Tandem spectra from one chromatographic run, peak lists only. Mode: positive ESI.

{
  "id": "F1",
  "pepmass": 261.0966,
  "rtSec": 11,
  "data": [[207.143, 100], [211.923, 87], [232.928, 87], [187.030, 67], [257.067, 67], [208.881, 60]]
}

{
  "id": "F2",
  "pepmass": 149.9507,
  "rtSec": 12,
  "data": [[128.017, 100], [146.027, 63], [110.005, 41], [118.031, 4], [100.020, 3], [147.028, 2], [105.002, 2]]
}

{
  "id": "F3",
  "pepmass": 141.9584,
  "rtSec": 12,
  "data": [[96.967, 100], [117.943, 58], [112.962, 26], [114.980, 23], [135.955, 13], [127.940, 9], [113.961, 7], [130.975, 7], [97.970, 6], [99.928, 5], [97.015, 5], [118.043, 5], [131.047, 4], [115.988, 3], [128.056, 3], [126.960, 3], [96.947, 3], [97.035, 3], [106.939, 3], [120.975, 2], [88.929, 2], [114.083, 2], [131.972, 2]]
}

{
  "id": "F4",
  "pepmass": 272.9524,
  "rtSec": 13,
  "data": [[249.937, 100], [250.936, 41], [231.927, 37], [232.927, 23], [251.939, 18], [213.910, 13], [233.930, 11], [193.942, 10], [220.974, 10], [175.929, 9], [203.932, 9], [214.919, 9], [185.916, 7], [268.946, 7], [251.898, 6], [219.910, 6], [250.072, 6], [225.087, 6], [226.944, 6], [239.916, 6], [195.032, 5], [133.007, 5], [259.138, 5], [186.926, 5], [200.044, 5], [205.050, 5], [248.953, 5], [215.100, 5], [265.914, 4], [272.951, 4], [201.968, 4], [256.898, 4], [266.914, 4], [190.944, 4], [231.985, 4], [268.969, 4]]
}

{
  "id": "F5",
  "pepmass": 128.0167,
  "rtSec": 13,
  "data": [[128.018, 100], [86.987, 35], [110.004, 21], [104.999, 20], [82.007, 11], [100.023, 11], [85.959, 10], [118.030, 9], [96.967, 8], [86.959, 7], [119.019, 7], [106.000, 6], [117.037, 5], [123.014, 5]]
}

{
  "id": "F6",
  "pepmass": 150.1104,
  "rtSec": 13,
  "data": [[150.110, 100], [132.100, 12], [128.017, 11], [137.025, 6], [110.006, 5], [146.026, 4], [88.073, 2], [114.086, 1], [119.015, 1], [139.994, 1], [140.034, 1], [129.021, 1], [88.057, 1], [98.972, 1], [129.857, 1]]
}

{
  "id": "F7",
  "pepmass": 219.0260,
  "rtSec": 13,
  "data": [[219.024, 100], [191.038, 36], [200.044, 25], [177.006, 15], [209.048, 9], [182.031, 9], [158.992, 7], [198.014, 7], [175.995, 6], [159.016, 6], [85.024, 5], [174.983, 5], [201.008, 4], [161.998, 4], [172.032, 4], [178.019, 4], [162.032, 4], [192.013, 4], [99.041, 4], [148.014, 4], [149.969, 4], [156.004, 4], [197.000, 4], [153.012, 4], [161.981, 4], [170.032, 4], [104.101, 3], [114.956, 3], [173.962, 3], [215.023, 3], [179.027, 3], [128.990, 3], [193.050, 3], [105.028, 3], [98.967, 3], [161.026, 3]]
}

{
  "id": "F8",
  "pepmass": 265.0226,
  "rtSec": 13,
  "data": [[248.114, 100], [230.105, 17], [162.990, 15], [144.979, 13], [158.995, 13], [177.008, 12], [205.001, 11], [223.013, 10], [265.020, 8], [195.023, 7], [219.016, 7], [145.050, 6], [188.998, 6], [192.053, 6], [249.114, 6], [237.027, 5], [116.068, 5], [127.025, 5], [243.039, 5], [104.068, 4], [212.091, 4], [123.065, 4], [98.970, 3], [162.044, 3], [183.050, 3], [249.048, 3], [167.021, 3], [250.118, 3], [84.956, 3], [177.047, 3], [99.052, 3], [184.107, 3], [175.092, 3], [230.072, 3], [255.039, 3], [200.971, 3]]
}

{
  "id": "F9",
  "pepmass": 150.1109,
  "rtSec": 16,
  "data": [[150.110, 100], [132.101, 14], [137.026, 11], [128.019, 6], [88.069, 5], [119.017, 3], [119.032, 2], [85.025, 2], [124.011, 2], [106.025, 2], [108.995, 2], [110.008, 2], [105.031, 2], [110.973, 1], [116.029, 1], [105.062, 1], [118.084, 1], [132.049, 1], [122.058, 1], [84.039, 1], [98.969, 1]]
}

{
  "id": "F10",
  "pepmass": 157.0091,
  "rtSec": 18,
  "data": [[157.009, 100], [125.000, 12], [132.978, 11], [143.024, 11], [110.066, 10], [101.023, 10], [103.020, 9], [106.981, 9], [139.077, 8], [112.034, 7], [113.011, 7], [99.002, 7], [131.969, 7], [115.960, 7], [120.022, 7], [114.115, 6], [140.024, 6]]
}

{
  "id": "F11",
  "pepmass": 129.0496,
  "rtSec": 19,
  "data": [[129.049, 100], [84.039, 68], [102.051, 5], [108.029, 5], [101.011, 5], [106.021, 4], [109.002, 4], [117.016, 3], [119.014, 3], [107.014, 3], [75.941, 3], [99.040, 3], [111.038, 2], [112.085, 2], [83.979, 2]]
}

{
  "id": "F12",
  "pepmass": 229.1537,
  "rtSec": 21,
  "data": [[229.155, 100], [149.059, 11], [142.083, 10], [105.032, 9], [176.987, 8], [227.102, 7], [87.037, 6], [194.076, 6], [205.990, 6], [163.992, 5], [208.052, 5], [196.023, 5], [166.083, 4], [199.042, 4], [211.122, 4], [155.040, 4], [183.087, 4], [126.048, 4], [172.949, 4], [182.092, 4], [209.975, 4], [128.003, 4], [201.010, 4], [111.037, 4], [111.964, 4], [141.047, 4], [177.051, 4], [211.057, 4], [152.009, 3], [168.071, 3], [188.981, 3], [207.005, 3], [141.013, 3], [143.069, 3], [151.048, 3], [219.995, 3]]
}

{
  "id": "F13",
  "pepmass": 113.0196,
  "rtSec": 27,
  "data": [[113.019, 100], [90.945, 15], [108.952, 9], [100.941, 9], [88.998, 9], [100.003, 8], [98.001, 6]]
}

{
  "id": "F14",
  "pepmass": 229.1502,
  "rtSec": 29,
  "data": [[184.056, 100], [149.056, 55], [140.045, 35], [185.066, 33], [213.985, 31], [112.954, 29], [124.040, 28], [203.072, 26], [149.031, 24], [171.057, 24], [213.040, 24], [160.998, 23], [202.024, 23], [154.081, 22], [185.105, 22], [116.965, 22], [138.064, 21], [160.955, 21], [119.034, 20], [180.005, 20], [183.951, 20], [204.943, 20], [184.153, 19], [142.083, 18], [97.023, 17], [167.066, 17], [138.023, 16], [194.072, 15], [176.988, 14], [180.986, 14], [186.971, 14]]
}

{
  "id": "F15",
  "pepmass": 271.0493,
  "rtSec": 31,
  "data": [[173.011, 100], [191.022, 62], [271.048, 33], [155.001, 30], [174.019, 24], [209.035, 18], [137.041, 11], [156.000, 9], [215.051, 9], [228.042, 9], [153.051, 8], [155.033, 8], [142.092, 8], [261.107, 8], [142.040, 7], [157.047, 7], [206.051, 7], [194.048, 7], [244.204, 7], [142.991, 7], [175.997, 7], [252.119, 7], [255.062, 7], [99.042, 6], [167.072, 6], [175.062, 6], [247.992, 6], [249.972, 6], [205.004, 6], [208.998, 6], [209.196, 6], [141.046, 6], [163.071, 6], [192.024, 6], [139.037, 5], [145.030, 5]]
}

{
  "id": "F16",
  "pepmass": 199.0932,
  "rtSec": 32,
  "data": [[199.094, 100], [173.011, 8], [140.054, 8], [181.085, 6], [155.032, 5], [176.971, 5], [177.157, 5], [95.082, 5], [133.037, 5], [137.020, 5], [139.032, 5], [174.105, 5], [159.050, 4], [181.063, 4], [138.064, 4], [193.985, 4], [95.036, 4], [145.017, 4], [167.028, 4], [181.008, 3], [115.030, 3], [116.916, 3], [156.073, 3], [170.989, 3], [99.041, 3], [183.101, 3]]
}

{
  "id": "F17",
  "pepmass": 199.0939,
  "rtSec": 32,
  "data": [[199.093, 100], [191.023, 20], [125.056, 18], [173.012, 12], [155.071, 10], [158.959, 9], [129.050, 9], [136.043, 8], [164.061, 7], [177.032, 6], [83.020, 6], [152.038, 6], [159.018, 6], [148.968, 6], [177.006, 6], [139.032, 5], [174.972, 5], [170.078, 4]]
}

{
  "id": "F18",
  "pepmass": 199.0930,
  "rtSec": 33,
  "data": [[199.092, 100], [181.047, 13], [152.045, 10], [154.041, 9], [173.008, 8], [183.098, 7], [129.052, 7], [155.034, 7], [191.005, 7], [141.957, 6], [180.976, 5], [142.973, 5], [165.070, 5], [176.984, 5], [182.080, 5], [126.050, 4], [155.000, 4], [169.984, 4], [175.001, 4]]
}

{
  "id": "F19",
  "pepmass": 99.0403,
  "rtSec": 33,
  "data": [[99.042, 100], [96.009, 18], [87.002, 9], [81.036, 7]]
}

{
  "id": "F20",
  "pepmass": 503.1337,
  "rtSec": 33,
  "data": [[503.139, 100], [341.083, 17], [145.052, 8], [191.030, 7], [207.014, 7], [325.089, 7], [151.070, 7], [180.049, 7], [306.089, 7], [293.138, 6], [382.089, 6], [414.144, 6], [277.967, 6], [213.072, 6], [337.098, 6], [289.061, 5], [329.120, 5], [357.089, 5], [142.936, 5], [149.058, 5], [199.939, 5], [253.073, 5], [342.087, 5], [283.039, 4], [351.108, 4], [139.036, 4], [233.082, 4], [287.072, 4], [303.186, 4], [323.075, 4], [399.109, 4], [487.885, 4], [150.056, 4], [229.068, 4], [340.100, 4], [386.995, 4]]
}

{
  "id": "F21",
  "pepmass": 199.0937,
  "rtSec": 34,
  "data": [[199.093, 100], [188.049, 14], [158.958, 12], [139.035, 9], [191.017, 8], [159.969, 7], [138.061, 7], [161.211, 7], [183.106, 7], [83.043, 6], [121.098, 5], [105.031, 5], [125.017, 5], [155.032, 5], [181.015, 4], [181.119, 4], [127.038, 3], [144.046, 3], [178.050, 3], [167.062, 3], [173.014, 3], [145.048, 3]]
}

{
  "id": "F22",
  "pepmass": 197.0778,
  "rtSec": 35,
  "data": [[197.078, 100], [151.040, 10], [153.000, 7], [176.021, 6], [133.031, 6], [137.067, 6], [139.075, 6], [137.035, 6], [151.126, 6], [167.059, 5], [179.105, 5], [103.035, 5], [131.073, 5], [139.032, 4], [172.992, 4], [143.975, 4], [110.971, 4], [122.048, 3], [158.010, 3], [135.063, 3], [180.069, 3]]
}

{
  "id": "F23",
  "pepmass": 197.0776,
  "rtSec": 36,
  "data": [[197.078, 100], [151.037, 13], [168.001, 8], [160.023, 6], [187.006, 5], [152.067, 5], [138.037, 5], [170.969, 5], [174.971, 5], [116.063, 5], [190.990, 5], [154.965, 4], [172.948, 4], [174.007, 4], [95.047, 4], [163.072, 4], [179.036, 4], [191.982, 4], [113.936, 4], [139.034, 4], [185.074, 4], [193.007, 4], [153.087, 3], [131.951, 3], [143.973, 3]]
}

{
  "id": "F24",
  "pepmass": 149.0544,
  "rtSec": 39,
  "data": [[138.063, 100], [138.041, 86], [120.041, 78], [130.962, 67], [89.936, 64], [103.051, 64], [104.004, 64], [121.056, 53]]
}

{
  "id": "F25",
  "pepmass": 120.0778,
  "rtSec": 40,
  "data": [[120.078, 100], [96.995, 13], [103.052, 12], [78.978, 5]]
}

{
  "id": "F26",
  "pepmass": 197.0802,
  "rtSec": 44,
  "data": [[197.079, 100], [145.044, 16], [154.967, 11], [176.030, 10], [123.988, 9], [139.109, 8], [131.000, 7], [163.076, 7], [153.051, 7], [122.064, 6], [174.038, 6], [175.972, 6], [158.972, 5], [162.917, 5], [180.053, 5]]
}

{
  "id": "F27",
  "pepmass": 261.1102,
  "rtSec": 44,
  "data": [[261.112, 100], [233.077, 15], [184.029, 11], [164.932, 9], [139.073, 8], [186.996, 7], [236.963, 6], [194.972, 6], [219.000, 6], [141.091, 6], [164.982, 6]]
}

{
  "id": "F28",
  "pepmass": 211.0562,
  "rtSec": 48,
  "data": [[149.057, 100], [211.054, 27], [105.032, 17], [150.058, 15], [184.116, 11], [151.078, 9], [199.054, 9], [170.012, 8], [182.034, 7], [187.962, 7], [183.014, 6], [150.983, 6], [149.089, 5], [152.064, 5], [153.006, 4], [193.925, 4], [198.001, 4], [207.016, 4]]
}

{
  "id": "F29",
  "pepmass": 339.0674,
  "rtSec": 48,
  "data": [[337.105, 100], [197.079, 6], [304.867, 4], [207.118, 4], [291.042, 3], [268.032, 3], [280.047, 3], [275.103, 3], [167.066, 3], [233.030, 3], [244.995, 3], [335.126, 3], [141.090, 3], [195.063, 2], [223.053, 2], [316.999, 2], [319.052, 2], [179.025, 2], [218.981, 2], [319.094, 2], [337.033, 2]]
}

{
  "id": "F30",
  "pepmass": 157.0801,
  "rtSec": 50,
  "data": [[157.082, 100], [128.948, 15], [146.963, 10], [138.019, 7], [98.063, 7], [113.959, 7], [78.988, 7], [125.032, 7], [113.056, 6], [125.002, 6], [137.052, 6], [133.948, 6], [139.071, 5], [106.987, 5], [144.961, 5], [138.965, 5]]
}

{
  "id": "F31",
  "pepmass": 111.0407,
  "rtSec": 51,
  "data": [[111.041, 100], [86.999, 16], [98.507, 11], [108.512, 10], [109.510, 4], [100.504, 4]]
}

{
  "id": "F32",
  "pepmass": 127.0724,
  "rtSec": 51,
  "data": [[127.072, 100], [109.063, 13], [81.028, 11], [85.022, 11], [83.044, 11], [81.061, 11], [85.964, 9], [84.955, 9], [105.036, 8], [97.061, 6], [102.978, 5]]
}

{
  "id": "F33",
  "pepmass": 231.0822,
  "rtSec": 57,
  "data": [[231.085, 100], [213.930, 63], [206.018, 38], [109.996, 37], [188.095, 37], [194.902, 27], [193.994, 26], [148.039, 25], [188.969, 25], [220.055, 25], [90.942, 24], [188.122, 24], [203.033, 24], [210.017, 20], [131.972, 18], [202.988, 18]]
}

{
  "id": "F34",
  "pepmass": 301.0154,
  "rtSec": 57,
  "data": [[221.057, 100], [186.088, 32], [185.080, 28], [301.014, 26], [223.060, 19], [222.060, 18], [151.035, 13], [220.047, 8], [286.068, 6], [190.068, 5], [299.078, 5], [251.088, 5], [274.981, 5], [143.047, 5], [249.037, 5], [251.169, 5], [262.064, 5], [129.051, 4], [221.015, 4], [299.105, 4], [205.038, 4], [215.974, 4], [139.039, 4], [107.064, 4], [206.027, 4], [273.050, 4], [291.073, 4], [235.093, 4], [237.124, 4], [187.088, 4], [192.097, 4], [243.034, 4], [214.896, 3], [217.009, 3], [241.296, 3], [273.085, 3]]
}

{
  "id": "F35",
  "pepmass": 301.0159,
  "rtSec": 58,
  "data": [[221.058, 100], [301.015, 35], [186.089, 24], [223.058, 23], [222.058, 16], [185.083, 11], [157.081, 7], [187.090, 5], [219.053, 5], [205.041, 5], [105.029, 4], [204.029, 4], [169.066, 4], [264.013, 4], [282.166, 3], [188.975, 3], [297.939, 3], [239.967, 3], [242.008, 3], [157.103, 3], [169.015, 3], [163.074, 3], [187.023, 3], [256.996, 3], [207.027, 3], [239.083, 3], [299.077, 2], [86.094, 2], [221.111, 2], [278.041, 2], [299.030, 2], [299.110, 2], [97.060, 2], [156.066, 2], [223.759, 2]]
}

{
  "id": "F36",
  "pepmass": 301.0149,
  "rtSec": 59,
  "data": [[221.057, 100], [223.057, 21], [157.082, 18], [186.088, 14], [301.016, 12], [185.079, 7], [187.028, 5], [167.068, 3], [210.990, 3], [280.022, 2], [228.010, 2], [240.942, 2], [165.022, 2], [263.142, 2]]
}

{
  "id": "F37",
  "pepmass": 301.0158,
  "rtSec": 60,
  "data": [[221.056, 100], [223.055, 18], [157.079, 14], [186.088, 13], [301.015, 11], [222.062, 8], [185.080, 7], [204.032, 7], [265.066, 3], [157.053, 3], [105.033, 3], [230.051, 2], [235.051, 2], [290.018, 2], [258.013, 2], [151.035, 2]]
}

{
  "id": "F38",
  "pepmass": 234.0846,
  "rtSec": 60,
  "data": [[207.037, 100], [218.056, 38], [154.985, 37], [212.962, 37], [214.993, 36], [127.071, 32], [161.951, 31], [223.965, 30], [146.979, 29], [147.947, 29], [152.063, 29], [196.984, 29], [231.009, 27], [129.005, 25], [189.037, 25], [162.963, 24], [166.055, 24], [175.032, 24], [176.099, 23], [151.076, 19], [187.005, 19]]
}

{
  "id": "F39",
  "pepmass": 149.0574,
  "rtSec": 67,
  "data": [[149.059, 100], [126.041, 35], [105.024, 11], [117.036, 10], [121.098, 10], [85.018, 9], [135.046, 8], [130.005, 6], [143.971, 6], [121.065, 5]]
}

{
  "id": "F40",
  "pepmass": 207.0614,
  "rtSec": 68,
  "data": [[207.063, 100], [187.076, 9], [122.039, 8], [182.993, 7], [95.046, 6], [166.955, 6], [178.047, 5], [204.030, 5], [141.089, 5], [184.054, 5], [161.060, 5], [188.072, 5]]
}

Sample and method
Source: Homo sapiens
MS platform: maXis
Clinical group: healthy
Material: skin
Study: DrugMetabolism
Repository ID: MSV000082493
